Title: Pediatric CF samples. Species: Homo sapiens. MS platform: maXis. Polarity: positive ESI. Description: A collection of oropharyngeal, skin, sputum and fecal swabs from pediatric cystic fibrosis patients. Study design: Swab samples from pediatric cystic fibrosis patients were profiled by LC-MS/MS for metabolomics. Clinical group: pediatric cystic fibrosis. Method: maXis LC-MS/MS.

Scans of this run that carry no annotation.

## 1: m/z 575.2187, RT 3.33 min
| m/z | rel. int. |
|---|---|
| 169.0957 | 6 |
| 181.0479 | 11 |
| 185.1215 | 5 |
| 233.0747 | 11 |
| 261.1096 | 15 |
| 262.1082 | 6 |
| 269.0746 | 5 |
| 273.0516 | 5 |
| 329.1351 | 7 |
| 337.1014 | 100 |
| 338.1027 | 19 |
| 365.1334 | 50 |
| 366.1447 | 14 |
| 572.1879 | 6 |

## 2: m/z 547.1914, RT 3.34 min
| m/z | rel. int. |
|---|---|
| 149.0572 | 3 |
| 181.0473 | 3 |
| 233.0764 | 21 |
| 234.0769 | 4 |
| 235.0905 | 3 |
| 235.1256 | 3 |
| 247.0723 | 3 |
| 266.1413 | 3 |
| 310.1693 | 3 |
| 337.1026 | 100 |
| 338.1069 | 28 |
| 339.1180 | 4 |
| 365.1331 | 5 |
| 477.9931 | 3 |

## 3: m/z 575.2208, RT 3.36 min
| m/z | rel. int. |
|---|---|
| 181.0503 | 10 |
| 191.1422 | 7 |
| 201.1177 | 7 |
| 233.0727 | 14 |
| 237.0367 | 8 |
| 261.1056 | 68 |
| 265.1360 | 11 |
| 337.1045 | 100 |
| 338.1043 | 36 |
| 365.1337 | 89 |
| 366.1386 | 19 |
| 371.0862 | 8 |
| 441.0826 | 12 |
| 535.3902 | 7 |

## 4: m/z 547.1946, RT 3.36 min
| m/z | rel. int. |
|---|---|
| 97.0240 | 4 |
| 105.0290 | 3 |
| 149.0534 | 3 |
| 164.9164 | 3 |
| 191.0172 | 3 |
| 233.0734 | 14 |
| 282.1688 | 3 |
| 337.1015 | 100 |
| 338.1066 | 22 |
| 339.1070 | 3 |
| 353.1089 | 3 |
| 360.0527 | 3 |
| 371.1411 | 3 |
| 375.0725 | 3 |

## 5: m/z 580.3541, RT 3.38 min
| m/z | rel. int. |
|---|---|
| 149.0573 | 7 |
| 167.0654 | 8 |
| 207.0977 | 10 |
| 265.1063 | 8 |
| 265.1360 | 43 |
| 266.1396 | 6 |
| 267.1549 | 19 |
| 268.1584 | 10 |
| 269.1327 | 8 |
| 337.1020 | 100 |
| 338.1021 | 31 |
| 365.1325 | 14 |
| 367.1375 | 10 |
| 387.1374 | 6 |

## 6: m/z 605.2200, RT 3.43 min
| m/z | rel. int. |
|---|---|
| 105.0294 | 13 |
| 133.0828 | 12 |
| 167.0668 | 13 |
| 181.0447 | 12 |
| 245.1769 | 12 |
| 261.1051 | 25 |
| 291.1083 | 19 |
| 291.1408 | 14 |
| 335.1007 | 12 |
| 337.1045 | 22 |
| 365.1352 | 100 |
| 389.0940 | 14 |
| 445.1816 | 17 |
| 605.2241 | 95 |

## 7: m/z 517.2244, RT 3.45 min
| m/z | rel. int. |
|---|---|
| 99.0764 | 14 |
| 181.0466 | 19 |
| 206.0513 | 9 |
| 211.0742 | 9 |
| 229.1184 | 12 |
| 233.0732 | 13 |
| 236.9983 | 11 |
| 239.0753 | 12 |
| 249.0577 | 11 |
| 290.1026 | 9 |
| 355.1646 | 15 |
| 365.0978 | 24 |
| 515.1849 | 17 |
| 517.2242 | 100 |

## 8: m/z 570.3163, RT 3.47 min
| m/z | rel. int. |
|---|---|
| 142.9913 | 3 |
| 156.0883 | 4 |
| 181.0439 | 10 |
| 182.0483 | 4 |
| 219.0966 | 4 |
| 249.1084 | 45 |
| 250.1115 | 9 |
| 261.0984 | 4 |
| 267.1167 | 5 |
| 320.1368 | 3 |
| 337.1028 | 11 |
| 399.0852 | 3 |
| 520.1894 | 4 |
| 570.3145 | 100 |

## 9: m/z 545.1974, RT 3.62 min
| m/z | rel. int. |
|---|---|
| 115.0845 | 4 |
| 133.0809 | 4 |
| 155.0838 | 3 |
| 181.0448 | 5 |
| 228.1742 | 4 |
| 233.0774 | 13 |
| 267.1652 | 5 |
| 268.1387 | 7 |
| 337.1043 | 100 |
| 338.1022 | 11 |
| 383.1442 | 7 |
| 413.9855 | 4 |
| 474.9891 | 4 |
| 545.1965 | 14 |

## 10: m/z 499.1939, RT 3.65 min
| m/z | rel. int. |
|---|---|
| 140.0439 | 4 |
| 166.0809 | 5 |
| 181.0464 | 100 |
| 182.0472 | 14 |
| 199.0567 | 6 |
| 245.0968 | 4 |
| 267.1538 | 4 |
| 283.0931 | 5 |
| 295.0697 | 4 |
| 325.0861 | 5 |
| 337.1000 | 5 |
| 365.1360 | 5 |
| 415.1223 | 5 |
| 499.1924 | 59 |

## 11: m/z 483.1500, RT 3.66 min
| m/z | rel. int. |
|---|---|
| 106.0592 | 10 |
| 121.0637 | 9 |
| 126.0487 | 8 |
| 135.0427 | 8 |
| 153.0515 | 8 |
| 181.0468 | 100 |
| 183.0591 | 10 |
| 195.0850 | 11 |
| 267.1449 | 13 |
| 292.0740 | 8 |
| 383.0992 | 10 |
| 401.0978 | 8 |
| 406.1738 | 8 |
| 453.2562 | 8 |

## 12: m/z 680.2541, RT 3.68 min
| m/z | rel. int. |
|---|---|
| 337.1023 | 45 |
| 338.1071 | 8 |
| 365.1339 | 100 |
| 366.1379 | 16 |
| 367.1389 | 3 |

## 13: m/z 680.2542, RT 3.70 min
| m/z | rel. int. |
|---|---|
| 337.1020 | 55 |
| 338.1046 | 10 |
| 365.1330 | 100 |
| 366.1379 | 22 |
| 367.1394 | 4 |

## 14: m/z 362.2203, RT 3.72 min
| m/z | rel. int. |
|---|---|
| 105.0298 | 75 |
| 131.0567 | 3 |
| 137.0554 | 6 |
| 163.0710 | 100 |
| 164.0741 | 8 |
| 169.0200 | 3 |
| 181.0441 | 15 |
| 213.0091 | 3 |
| 233.0283 | 5 |
| 279.1926 | 3 |
| 295.1369 | 3 |
| 301.0827 | 3 |
| 347.6697 | 3 |
| 360.1452 | 5 |

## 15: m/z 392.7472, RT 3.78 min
| m/z | rel. int. |
|---|---|
| 131.0637 | 41 |
| 133.0814 | 100 |
| 173.0566 | 29 |
| 177.1094 | 52 |
| 193.1545 | 49 |
| 199.0602 | 30 |
| 238.0809 | 26 |
| 275.0893 | 32 |
| 289.1151 | 29 |
| 293.0713 | 33 |
| 311.1564 | 26 |
| 313.0931 | 26 |
| 320.0904 | 26 |
| 331.0954 | 30 |

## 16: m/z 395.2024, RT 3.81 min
| m/z | rel. int. |
|---|---|
| 116.9773 | 9 |
| 154.0522 | 9 |
| 162.9867 | 9 |
| 172.0752 | 9 |
| 193.0803 | 9 |
| 205.0682 | 9 |
| 209.1199 | 14 |
| 215.0236 | 15 |
| 223.0843 | 12 |
| 257.0351 | 10 |
| 258.1173 | 12 |
| 259.0662 | 9 |
| 273.0033 | 10 |
| 395.2006 | 100 |

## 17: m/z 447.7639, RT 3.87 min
| m/z | rel. int. |
|---|---|
| 89.0563 | 86 |
| 133.0803 | 100 |
| 177.1105 | 67 |
| 205.1260 | 18 |
| 210.1123 | 29 |
| 221.1372 | 52 |
| 263.0807 | 33 |
| 267.1164 | 23 |
| 267.1506 | 44 |
| 285.1751 | 25 |
| 309.1932 | 26 |
| 371.2281 | 20 |
| 435.2142 | 18 |
| 447.7606 | 44 |

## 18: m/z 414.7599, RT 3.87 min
| m/z | rel. int. |
|---|---|
| 205.1248 | 13 |
| 211.0746 | 11 |
| 226.0997 | 10 |
| 227.0554 | 27 |
| 233.0753 | 100 |
| 233.1123 | 13 |
| 234.0824 | 20 |
| 245.0663 | 68 |
| 246.0712 | 10 |
| 247.1048 | 18 |
| 263.0793 | 47 |
| 281.0906 | 18 |
| 399.0678 | 13 |
| 413.2047 | 19 |

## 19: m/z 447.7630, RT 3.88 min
| m/z | rel. int. |
|---|---|
| 133.0822 | 45 |
| 167.0626 | 35 |
| 177.1068 | 47 |
| 233.0722 | 31 |
| 258.0934 | 30 |
| 261.1105 | 70 |
| 263.0756 | 82 |
| 265.1358 | 38 |
| 267.1125 | 59 |
| 267.1521 | 100 |
| 375.2016 | 27 |
| 415.1761 | 38 |
| 420.2165 | 28 |
| 446.2230 | 32 |

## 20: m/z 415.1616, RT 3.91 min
| m/z | rel. int. |
|---|---|
| 107.0444 | 31 |
| 108.0748 | 10 |
| 114.0594 | 17 |
| 167.0659 | 19 |
| 223.0591 | 17 |
| 227.0559 | 27 |
| 233.0748 | 40 |
| 233.1151 | 24 |
| 245.0677 | 100 |
| 246.0683 | 15 |
| 263.0764 | 71 |
| 264.0833 | 11 |
| 281.0863 | 10 |
| 314.2260 | 10 |

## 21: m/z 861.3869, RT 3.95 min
| m/z | rel. int. |
|---|---|
| 337.1052 | 5 |
| 338.1072 | 4 |
| 501.2134 | 7 |
| 502.2005 | 7 |
| 549.1576 | 25 |
| 550.1592 | 7 |
| 599.0727 | 4 |
| 689.0933 | 3 |
| 693.7285 | 5 |
| 696.8887 | 4 |
| 813.4749 | 4 |
| 853.3682 | 4 |
| 857.1488 | 5 |
| 861.3889 | 100 |

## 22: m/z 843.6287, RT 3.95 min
| m/z | rel. int. |
|---|---|
| 121.0264 | 5 |
| 271.2617 | 6 |
| 337.1266 | 5 |
| 365.1338 | 18 |
| 367.1437 | 5 |
| 501.2076 | 12 |
| 502.2013 | 6 |
| 612.5931 | 6 |
| 689.2874 | 6 |
| 718.5919 | 5 |
| 720.6457 | 5 |
| 770.7955 | 5 |
| 799.0013 | 5 |
| 843.6240 | 100 |

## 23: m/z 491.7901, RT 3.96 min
| m/z | rel. int. |
|---|---|
| 89.0555 | 23 |
| 102.0650 | 10 |
| 111.0703 | 10 |
| 131.0645 | 10 |
| 133.0830 | 100 |
| 144.0744 | 19 |
| 177.1107 | 33 |
| 221.1360 | 17 |
| 233.0720 | 10 |
| 262.1422 | 9 |
| 284.1839 | 12 |
| 301.0904 | 11 |
| 375.1914 | 10 |
| 489.2986 | 11 |

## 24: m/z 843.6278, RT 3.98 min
| m/z | rel. int. |
|---|---|
| 233.0815 | 21 |
| 296.1150 | 9 |
| 326.1979 | 9 |
| 365.1294 | 10 |
| 522.6645 | 8 |
| 616.2181 | 7 |
| 631.0241 | 10 |
| 669.2908 | 8 |
| 675.3163 | 7 |
| 689.3168 | 7 |
| 787.4123 | 6 |
| 839.1245 | 6 |
| 839.6095 | 10 |
| 843.6318 | 100 |

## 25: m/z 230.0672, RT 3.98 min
| m/z | rel. int. |
|---|---|
| 77.0306 | 3 |
| 105.0291 | 100 |
| 106.0318 | 14 |
| 149.0554 | 49 |
| 150.0590 | 8 |
| 160.9872 | 8 |
| 161.9896 | 2 |
| 178.9988 | 5 |
| 197.0090 | 18 |
| 199.0350 | 2 |
| 202.0101 | 3 |
| 215.0193 | 36 |
| 216.0264 | 4 |

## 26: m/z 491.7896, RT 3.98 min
| m/z | rel. int. |
|---|---|
| 133.0840 | 19 |
| 177.1082 | 18 |
| 181.0471 | 30 |
| 233.0767 | 38 |
| 267.0511 | 23 |
| 269.0846 | 17 |
| 279.0676 | 93 |
| 280.0683 | 29 |
| 281.0658 | 21 |
| 281.1322 | 24 |
| 285.0636 | 66 |
| 303.0292 | 56 |
| 388.1075 | 100 |
| 459.1356 | 20 |

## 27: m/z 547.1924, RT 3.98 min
| m/z | rel. int. |
|---|---|
| 181.0459 | 7 |
| 233.0758 | 13 |
| 234.0757 | 2 |
| 337.1022 | 100 |
| 338.1060 | 17 |
| 339.1089 | 4 |

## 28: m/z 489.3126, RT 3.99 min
| m/z | rel. int. |
|---|---|
| 133.0810 | 11 |
| 149.0552 | 18 |
| 181.0441 | 12 |
| 233.0767 | 20 |
| 269.0834 | 23 |
| 279.0683 | 100 |
| 279.1150 | 10 |
| 279.1559 | 9 |
| 280.0730 | 16 |
| 281.0658 | 18 |
| 304.0901 | 7 |
| 388.1112 | 14 |
| 443.1553 | 9 |
| 489.3081 | 7 |

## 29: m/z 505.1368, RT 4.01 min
| m/z | rel. int. |
|---|---|
| 178.9971 | 17 |
| 197.0070 | 24 |
| 215.0195 | 74 |
| 216.0227 | 10 |
| 233.0767 | 10 |
| 249.0415 | 25 |
| 267.0514 | 69 |
| 268.0540 | 12 |
| 285.0616 | 100 |
| 286.0660 | 14 |
| 295.0456 | 63 |
| 295.1492 | 15 |
| 313.0579 | 58 |
| 314.0613 | 12 |

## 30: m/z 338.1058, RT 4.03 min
| m/z | rel. int. |
|---|---|
| 105.0292 | 67 |
| 106.0326 | 11 |
| 149.0578 | 27 |
| 160.9860 | 37 |
| 163.0245 | 11 |
| 178.9979 | 14 |
| 181.0347 | 13 |
| 197.0085 | 55 |
| 198.0128 | 11 |
| 215.0195 | 100 |
| 216.0219 | 26 |
| 219.0136 | 11 |
| 267.0517 | 15 |
| 285.0599 | 26 |

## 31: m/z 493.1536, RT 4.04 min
| m/z | rel. int. |
|---|---|
| 107.0457 | 23 |
| 181.0453 | 39 |
| 215.0170 | 28 |
| 267.0509 | 45 |
| 275.0673 | 18 |
| 280.0723 | 21 |
| 281.0687 | 18 |
| 285.0629 | 100 |
| 297.1389 | 15 |
| 303.0284 | 77 |
| 311.0762 | 14 |
| 388.1060 | 45 |
| 389.1033 | 18 |
| 459.1302 | 14 |

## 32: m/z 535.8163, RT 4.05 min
| m/z | rel. int. |
|---|---|
| 133.0833 | 100 |
| 144.0770 | 17 |
| 149.0584 | 18 |
| 166.0858 | 17 |
| 175.0898 | 24 |
| 177.1087 | 48 |
| 210.1159 | 17 |
| 221.1363 | 24 |
| 233.0802 | 25 |
| 324.1431 | 17 |
| 325.1960 | 83 |
| 327.1431 | 18 |
| 327.1877 | 18 |
| 527.3004 | 26 |

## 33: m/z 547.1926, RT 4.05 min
| m/z | rel. int. |
|---|---|
| 181.0465 | 4 |
| 233.0754 | 13 |
| 337.1022 | 100 |
| 338.1047 | 18 |
| 339.1087 | 2 |

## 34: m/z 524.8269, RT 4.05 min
| m/z | rel. int. |
|---|---|
| 133.0823 | 28 |
| 177.1087 | 17 |
| 181.0458 | 100 |
| 182.0495 | 7 |
| 185.0784 | 25 |
| 199.0543 | 10 |
| 199.0891 | 10 |
| 233.0769 | 13 |
| 283.1714 | 8 |
| 285.0663 | 10 |
| 325.0890 | 11 |
| 331.0627 | 7 |
| 343.1164 | 9 |
| 523.2667 | 10 |

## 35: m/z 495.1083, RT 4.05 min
| m/z | rel. int. |
|---|---|
| 151.0365 | 69 |
| 152.0431 | 23 |
| 163.0235 | 18 |
| 169.0477 | 20 |
| 179.0017 | 22 |
| 181.0446 | 34 |
| 185.0788 | 49 |
| 197.0083 | 38 |
| 215.0215 | 77 |
| 249.0394 | 38 |
| 267.0535 | 49 |
| 285.0601 | 100 |
| 286.0663 | 22 |
| 303.0333 | 31 |

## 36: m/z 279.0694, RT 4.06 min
| m/z | rel. int. |
|---|---|
| 94.0387 | 7 |
| 105.0313 | 19 |
| 105.0634 | 8 |
| 115.0511 | 8 |
| 134.0938 | 7 |
| 147.9792 | 8 |
| 149.0608 | 7 |
| 163.0226 | 14 |
| 178.9972 | 10 |
| 199.0423 | 100 |
| 200.0388 | 14 |
| 215.0167 | 15 |
| 225.0563 | 9 |
| 233.0878 | 7 |

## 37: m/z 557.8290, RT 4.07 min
| m/z | rel. int. |
|---|---|
| 87.0407 | 16 |
| 89.0543 | 26 |
| 133.0818 | 100 |
| 134.0835 | 24 |
| 144.0741 | 21 |
| 177.1083 | 79 |
| 188.1003 | 26 |
| 210.1085 | 14 |
| 221.1336 | 16 |
| 265.1654 | 14 |
| 283.1710 | 13 |
| 337.1019 | 19 |
| 347.0099 | 22 |
| 365.0237 | 44 |

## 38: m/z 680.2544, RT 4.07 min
| m/z | rel. int. |
|---|---|
| 243.0959 | 2 |
| 337.1029 | 39 |
| 338.1071 | 10 |
| 365.1332 | 100 |
| 366.1358 | 19 |
| 367.1407 | 2 |

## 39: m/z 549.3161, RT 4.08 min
| m/z | rel. int. |
|---|---|
| 233.0753 | 10 |
| 337.1024 | 100 |
| 338.1057 | 24 |
| 339.1098 | 5 |

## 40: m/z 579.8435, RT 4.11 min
| m/z | rel. int. |
|---|---|
| 89.0530 | 18 |
| 133.0818 | 100 |
| 177.1093 | 31 |
| 221.1335 | 16 |
| 263.0864 | 18 |
| 265.1386 | 26 |
| 265.1614 | 20 |
| 267.1523 | 21 |
| 283.1733 | 21 |
| 337.1023 | 91 |
| 338.1032 | 22 |
| 365.1328 | 17 |
| 366.1374 | 35 |
| 367.1494 | 22 |

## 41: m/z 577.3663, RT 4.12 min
| m/z | rel. int. |
|---|---|
| 133.0816 | 10 |
| 177.1084 | 11 |
| 199.1236 | 3 |
| 210.1162 | 3 |
| 221.1343 | 5 |
| 233.0753 | 5 |
| 261.1037 | 6 |
| 263.0909 | 8 |
| 265.1428 | 5 |
| 337.1033 | 26 |
| 338.1060 | 7 |
| 365.1340 | 100 |
| 366.1360 | 31 |
| 367.1382 | 6 |

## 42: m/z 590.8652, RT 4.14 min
| m/z | rel. int. |
|---|---|
| 131.0648 | 17 |
| 133.0816 | 89 |
| 177.1071 | 32 |
| 221.1356 | 21 |
| 233.0734 | 11 |
| 251.1096 | 13 |
| 277.1017 | 100 |
| 277.1331 | 11 |
| 279.1130 | 16 |
| 279.1502 | 45 |
| 283.1740 | 19 |
| 337.1022 | 63 |
| 365.1353 | 95 |
| 366.1283 | 23 |

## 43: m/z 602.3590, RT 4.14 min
| m/z | rel. int. |
|---|---|
| 89.0541 | 42 |
| 133.0807 | 76 |
| 175.0912 | 15 |
| 177.1093 | 70 |
| 188.0997 | 43 |
| 210.1133 | 22 |
| 261.1086 | 16 |
| 263.0832 | 21 |
| 283.1680 | 28 |
| 327.1985 | 23 |
| 337.1006 | 33 |
| 349.1919 | 16 |
| 365.1362 | 100 |
| 366.1335 | 31 |

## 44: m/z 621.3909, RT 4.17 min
| m/z | rel. int. |
|---|---|
| 89.0560 | 9 |
| 133.0806 | 30 |
| 166.0877 | 5 |
| 177.1090 | 39 |
| 221.1364 | 8 |
| 233.0745 | 10 |
| 265.1600 | 7 |
| 277.1023 | 100 |
| 278.1095 | 10 |
| 283.1738 | 9 |
| 309.1576 | 5 |
| 337.1013 | 18 |
| 365.1307 | 14 |
| 366.1344 | 9 |

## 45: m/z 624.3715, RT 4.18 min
| m/z | rel. int. |
|---|---|
| 89.0602 | 23 |
| 117.0917 | 28 |
| 133.0813 | 100 |
| 166.0858 | 49 |
| 175.0915 | 34 |
| 177.1083 | 69 |
| 221.1342 | 75 |
| 233.0763 | 48 |
| 277.1053 | 26 |
| 283.1709 | 38 |
| 309.1487 | 26 |
| 337.0974 | 76 |
| 365.1331 | 30 |
| 622.0330 | 43 |

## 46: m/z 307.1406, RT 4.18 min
| m/z | rel. int. |
|---|---|
| 93.0668 | 3 |
| 97.9856 | 2 |
| 105.0293 | 3 |
| 109.1008 | 2 |
| 115.0779 | 3 |
| 119.0461 | 3 |
| 146.9909 | 3 |
| 155.0336 | 15 |
| 164.0341 | 3 |
| 173.0459 | 9 |
| 191.0543 | 39 |
| 209.0672 | 100 |
| 210.0710 | 12 |
| 227.0792 | 6 |

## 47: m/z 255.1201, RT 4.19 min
| m/z | rel. int. |
|---|---|
| 77.0335 | 9 |
| 105.0286 | 100 |
| 109.0705 | 8 |
| 115.9980 | 17 |
| 118.9638 | 13 |
| 121.0247 | 13 |
| 131.0772 | 8 |
| 133.0290 | 11 |
| 136.0421 | 8 |
| 147.0273 | 9 |
| 149.0531 | 34 |
| 191.0539 | 16 |
| 202.0069 | 8 |
| 215.0193 | 16 |

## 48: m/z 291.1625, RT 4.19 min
| m/z | rel. int. |
|---|---|
| 107.0830 | 4 |
| 139.0580 | 7 |
| 157.0671 | 5 |
| 160.9849 | 4 |
| 162.0358 | 4 |
| 167.0686 | 6 |
| 175.0751 | 13 |
| 193.0888 | 100 |
| 194.0900 | 27 |
| 195.0876 | 17 |
| 209.0656 | 23 |
| 213.0973 | 8 |
| 231.1031 | 11 |
| 273.1572 | 25 |

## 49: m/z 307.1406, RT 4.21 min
| m/z | rel. int. |
|---|---|
| 148.0590 | 2 |
| 155.0364 | 3 |
| 157.0990 | 2 |
| 173.0458 | 14 |
| 191.0555 | 26 |
| 191.1161 | 2 |
| 191.2024 | 2 |
| 209.0671 | 100 |
| 210.0715 | 9 |
| 211.0735 | 2 |
| 215.0272 | 4 |
| 227.0755 | 11 |
| 257.0082 | 2 |

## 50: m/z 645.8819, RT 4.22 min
| m/z | rel. int. |
|---|---|
| 133.0819 | 27 |
| 149.0561 | 100 |
| 150.0620 | 11 |
| 166.0878 | 11 |
| 177.1082 | 27 |
| 221.1339 | 6 |
| 315.1188 | 18 |
| 332.1492 | 8 |
| 333.1832 | 8 |
| 337.1008 | 33 |
| 365.1317 | 11 |
| 366.1354 | 7 |
| 408.1421 | 7 |
| 644.2231 | 10 |

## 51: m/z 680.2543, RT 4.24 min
| m/z | rel. int. |
|---|---|
| 337.1019 | 46 |
| 338.1053 | 9 |
| 365.1331 | 100 |
| 366.1376 | 21 |
| 367.1445 | 4 |

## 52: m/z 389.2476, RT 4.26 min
| m/z | rel. int. |
|---|---|
| 105.0287 | 9 |
| 115.0522 | 4 |
| 137.0568 | 8 |
| 175.1032 | 6 |
| 181.0405 | 11 |
| 189.0720 | 4 |
| 209.0634 | 4 |
| 215.0260 | 6 |
| 217.0910 | 5 |
| 237.0106 | 6 |
| 238.9834 | 5 |
| 243.0522 | 5 |
| 291.0316 | 4 |
| 389.2513 | 100 |

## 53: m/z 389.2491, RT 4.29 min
| m/z | rel. int. |
|---|---|
| 123.0375 | 8 |
| 181.0436 | 10 |
| 189.0503 | 7 |
| 193.0364 | 8 |
| 199.0460 | 7 |
| 203.2476 | 8 |
| 209.0661 | 10 |
| 218.0929 | 8 |
| 233.0329 | 7 |
| 245.1594 | 8 |
| 276.1016 | 7 |
| 352.2240 | 9 |
| 387.2327 | 8 |
| 389.2469 | 100 |

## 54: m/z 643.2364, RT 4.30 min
| m/z | rel. int. |
|---|---|
| 124.0805 | 6 |
| 137.0538 | 7 |
| 149.0567 | 30 |
| 151.0353 | 100 |
| 152.0381 | 15 |
| 169.0467 | 11 |
| 249.1011 | 6 |
| 295.0826 | 23 |
| 313.1419 | 14 |
| 332.1162 | 9 |
| 337.1047 | 21 |
| 343.0938 | 6 |
| 355.2808 | 6 |
| 365.1321 | 15 |

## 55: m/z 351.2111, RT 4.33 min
| m/z | rel. int. |
|---|---|
| 99.0372 | 7 |
| 105.0294 | 7 |
| 107.0923 | 8 |
| 119.0791 | 6 |
| 155.0988 | 6 |
| 178.0551 | 7 |
| 178.9967 | 8 |
| 184.0012 | 6 |
| 215.0185 | 7 |
| 290.1234 | 9 |
| 334.2028 | 9 |
| 344.1039 | 7 |
| 349.1935 | 13 |
| 351.2109 | 100 |

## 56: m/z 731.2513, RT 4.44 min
| m/z | rel. int. |
|---|---|
| 106.0604 | 30 |
| 149.0916 | 32 |
| 151.0350 | 38 |
| 151.0705 | 36 |
| 175.1125 | 28 |
| 179.0994 | 33 |
| 181.0441 | 32 |
| 233.0779 | 32 |
| 249.0878 | 27 |
| 333.0864 | 86 |
| 334.1002 | 47 |
| 337.1016 | 100 |
| 483.1677 | 29 |
| 572.2195 | 37 |

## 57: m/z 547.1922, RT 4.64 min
| m/z | rel. int. |
|---|---|
| 233.0750 | 12 |
| 234.0741 | 2 |
| 337.1018 | 100 |
| 338.1051 | 17 |
| 339.1090 | 4 |
| 365.1461 | 3 |

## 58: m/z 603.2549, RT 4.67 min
| m/z | rel. int. |
|---|---|
| 261.1068 | 15 |
| 262.1089 | 3 |
| 365.1335 | 100 |
| 366.1350 | 21 |
| 367.1429 | 4 |

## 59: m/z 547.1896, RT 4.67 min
| m/z | rel. int. |
|---|---|
| 113.0501 | 3 |
| 211.0854 | 3 |
| 233.0740 | 15 |
| 257.1025 | 2 |
| 261.1082 | 7 |
| 284.9853 | 3 |
| 285.1330 | 2 |
| 298.1227 | 3 |
| 307.1039 | 5 |
| 311.0423 | 3 |
| 312.1846 | 2 |
| 337.1017 | 100 |
| 338.1031 | 20 |
| 528.2701 | 2 |

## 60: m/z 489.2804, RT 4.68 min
| m/z | rel. int. |
|---|---|
| 173.0807 | 4 |
| 193.0840 | 6 |
| 194.1122 | 5 |
| 203.0610 | 4 |
| 249.0977 | 5 |
| 249.1441 | 5 |
| 251.1145 | 4 |
| 251.1602 | 15 |
| 259.1305 | 3 |
| 261.1064 | 100 |
| 262.1102 | 17 |
| 386.8406 | 4 |
| 393.0631 | 4 |
| 489.2826 | 4 |
